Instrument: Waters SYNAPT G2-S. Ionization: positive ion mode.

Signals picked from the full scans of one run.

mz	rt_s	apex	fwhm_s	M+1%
509.469	859	2.4e2	4	-
452.403	859	6.1e2	7	-
720.551	859	5.3e2	14	-
880.796	859	3.9e2	18	-
592.145	859	3.5e2	31	-
775.623	859	3.1e2	6	-
607.379	859	3.0e2	7	-
790.619	859	2.9e2	3	-
698.619	859	2.7e2	6	-
731.543	859	2.7e2	4	-
473.333	860	6.0e2	5	-
748.587	860	3.6e2	3	-
476.315	860	3.3e2	7	-
517.362	860	3.2e2	3	-
160.081	860	3.1e2	4	-
225.107	860	3.1e2	6	-
397.300	860	2.9e2	5	-
70.057	860	2.8e2	14	-
230.244	860	2.7e2	17	-
929.760	860	2.6e2	3	-
1125.513	860	2.6e2	6	-
369.353	860	2.6e2	2	-
457.359	860	6.2e2	5	-
473.308	860	4.6e2	6	-
945.239	860	4.1e2	14	-
146.992	860	3.8e2	18	-
313.275	860	3.7e2	9	-
133.079	860	3.3e2	4	-
703.577	860	3.2e2	3	-
864.739	860	3.1e2	9	68
230.137	860	2.9e2	6	-
484.265	860	2.7e2	10	-
975.808	860	2.4e2	4	-
577.221	860	5.4e2	5	-
949.776	860	4.5e2	12	-
281.051	860	3.3e2	23	-
747.571	860	3.1e2	7	-
670.582	860	2.8e2	18	-
701.433	861	5.0e2	5	-
565.328	861	4.3e2	12	-
775.611	861	4.2e2	9	-
658.497	861	4.1e2	13	-
474.318	861	3.8e2	3	-
684.224	861	3.6e2	26	65
350.256	861	2.9e2	10	-
341.246	861	2.4e2	6	-
789.631	861	5.6e2	19	-
427.287	861	3.5e2	13	-
453.406	861	2.4e2	5	-
919.738	862	4.8e2	12	-
183.108	862	4.3e2	4	-
351.102	862	3.2e2	4	-
147.060	862	3.2e2	12	-
288.215	862	3.0e2	5	-
283.077	862	3.0e2	9	-
580.456	862	2.8e2	4	-
613.076	863	3.9e2	13	-
706.538	863	3.9e2	4	-
621.388	863	3.7e2	4	-
195.117	863	3.7e2	5	-
610.204	863	3.6e2	12	-
125.065	863	3.1e2	4	-
761.562	863	2.4e2	4	-
242.922	864	6.4e2	10	-
411.149	864	5.1e2	9	-
762.595	864	3.8e2	12	-
526.406	864	3.3e2	14	-
475.306	864	3.1e2	5	-
677.532	864	3.0e2	10	-
216.121	864	2.8e2	3	-
705.495	864	2.7e2	5	-
89.052	864	2.6e2	8	-
134.996	864	2.4e2	3	-
122.917	864	5.3e2	3	-
451.182	864	5.1e2	10	-
232.807	864	4.9e2	8	-
523.484	864	3.7e2	6	-
495.255	864	3.1e2	7	-
284.293	864	2.8e2	10	-
216.833	864	5.7e2	15	-
204.122	864	4.4e2	4	-
663.465	864	3.3e2	3	-
689.500	864	3.2e2	7	-
649.503	864	2.7e2	6	-
759.580	864	2.6e2	14	-
158.958	865	3.7e2	7	-
705.550	865	2.9e2	11	-
200.088	865	2.7e2	4	-
469.360	865	2.6e2	4	-
214.249	866	5.6e2	18	-
283.262	866	4.1e2	5	-
787.616	866	4.0e2	7	-
485.314	866	4.0e2	21	-
637.415	866	3.2e2	6	-
377.170	866	2.6e2	6	-
745.621	866	2.4e2	4	-
747.589	866	4.8e2	2	-
429.096	866	4.6e2	7	-
343.075	866	3.9e2	3	-
905.758	866	3.8e2	6	-
394.881	866	3.4e2	7	-
703.570	866	3.3e2	9	-
184.884	866	2.9e2	15	-
636.003	866	2.9e2	3	-
704.520	866	2.9e2	3	-
326.213	866	2.9e2	4	-
403.117	866	2.8e2	14	-
702.518	866	2.6e2	3	-
285.093	866	5.1e2	9	-
693.555	866	4.8e2	7	73
785.306	866	4.6e2	12	-
722.578	866	3.7e2	8	-
754.624	866	3.7e2	11	-
947.241	866	3.7e2	17	-
591.344	866	3.4e2	8	-
920.744	866	3.3e2	23	-
372.315	866	3.1e2	5	-
721.554	866	3.1e2	7	-
495.319	866	2.8e2	5	-
1125.516	866	2.5e2	7	93
886.755	866	2.4e2	6	-
122.918	867	5.9e2	7	-
621.395	867	5.4e2	6	-
636.012	867	5.3e2	8	-
215.122	867	3.9e2	7	-
745.560	867	3.4e2	8	-
579.343	867	2.6e2	13	-
593.359	867	2.6e2	6	-
627.240	867	2.6e2	3	-
258.897	867	5.6e2	12	-
90.969	867	4.2e2	8	-
679.497	867	3.0e2	7	-
459.288	867	3.0e2	4	-
773.544	868	5.4e2	9	-
311.125	868	5.4e2	4	-
885.753	868	4.8e2	10	-
200.858	868	4.6e2	14	-
194.113	868	4.3e2	11	-
664.483	868	4.1e2	9	-
946.243	868	4.0e2	17	-
734.562	868	3.8e2	5	-
274.872	868	3.3e2	10	-
192.155	868	3.1e2	9	-
476.177	868	3.1e2	21	-
455.321	868	2.6e2	8	-
471.296	868	2.4e2	5	-
705.522	868	5.7e2	7	-
378.904	868	3.9e2	9	-
158.090	868	3.7e2	11	-
692.528	868	3.2e2	7	-
765.517	868	3.0e2	5	-
229.138	870	6.1e2	9	-
194.135	870	5.1e2	12	-
394.878	870	4.7e2	9	-
677.500	870	4.3e2	7	-
654.623	870	3.0e2	5	-
757.575	870	2.8e2	6	-
216.121	870	2.5e2	4	-
343.077	871	5.5e2	6	-
327.101	871	4.7e2	11	-
773.556	871	4.0e2	6	-
106.943	871	4.0e2	13	-
166.091	871	3.5e2	11	-
233.070	871	3.2e2	10	-
703.515	871	3.1e2	16	-
293.107	871	2.6e2	7	-
174.071	871	2.6e2	4	-
134.065	871	6.4e2	5	-
311.128	871	5.4e2	6	-
761.605	871	4.5e2	7	-
523.207	871	3.4e2	10	-
125.064	871	3.1e2	5	-
637.429	871	2.9e2	6	-
214.103	871	2.4e2	5	-
691.519	872	5.7e2	5	-
785.313	872	3.6e2	6	-
193.102	872	2.6e2	4	-
597.247	872	2.6e2	6	-
118.079	872	2.4e2	3	-
575.119	872	4.6e2	2	-
841.334	872	4.3e2	3	-
312.326	872	4.0e2	7	-
785.303	872	3.1e2	4	-
622.400	872	2.8e2	10	-
495.255	872	2.7e2	6	-
577.462	873	5.2e2	13	-
321.316	873	4.9e2	7	-
114.095	873	4.3e2	5	-
170.090	873	4.2e2	3	-
282.279	873	3.7e2	3	-
107.053	873	3.3e2	7	-
164.075	873	2.6e2	5	-
706.538	873	2.6e2	3	-
864.733	873	2.4e2	9	-
365.107	873	4.3e2	8	-
284.294	873	2.8e2	11	-
156.036	874	3.3e2	5	-
140.075	874	2.9e2	7	-
164.112	874	2.6e2	6	-
233.074	874	3.0e2	4	-
